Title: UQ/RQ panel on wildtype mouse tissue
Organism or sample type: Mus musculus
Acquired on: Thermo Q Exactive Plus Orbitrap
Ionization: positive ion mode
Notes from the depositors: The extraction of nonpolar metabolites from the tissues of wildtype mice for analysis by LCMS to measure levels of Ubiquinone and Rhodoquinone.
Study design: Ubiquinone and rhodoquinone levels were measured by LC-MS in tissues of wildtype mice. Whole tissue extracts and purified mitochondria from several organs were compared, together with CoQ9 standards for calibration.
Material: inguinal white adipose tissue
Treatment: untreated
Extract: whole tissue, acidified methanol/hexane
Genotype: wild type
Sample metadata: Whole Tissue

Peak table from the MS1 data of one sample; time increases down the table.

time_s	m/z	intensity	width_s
670	836.5	1.3e4	17
671	603.5	1.5e4	2
672	603.5	1.4e4	1
672	605.5	1.9e4	1
672	815.7	9.6e3	2
673	767.5	1.1e4	28
673	749.5	1.5e4	21
673	815.7	9.9e3	1
674	605.5	1.9e4	3
674	603.5	1.5e4	2
674	836.5	1.2e4	8
675	758.6	1.3e4	18
676	605.5	1.6e4	1
676	603.5	1.5e4	1
676	606.6	8.7e3	3
677	766.5	1.8e4	36
678	815.7	1.0e4	3
681	605.5	1.9e4	1
681	815.7	1.0e4	1
681	606.6	9.5e3	3
682	605.5	1.8e4	2
682	644.5	8.9e3	35
682	603.5	1.6e4	5
682	634.4	9.4e3	1
683	815.7	1.1e4	3
683	836.5	1.1e4	3
684	836.5	1.2e4	2
685	605.5	1.6e4	1
685	815.7	1.1e4	1
686	836.5	1.1e4	2
686	815.7	9.4e3	2
687	605.5	1.6e4	1
688	815.7	9.8e3	1
688	606.5	8.9e3	1
688	603.5	1.6e4	1
688	605.5	1.7e4	1
689	836.5	1.2e4	2
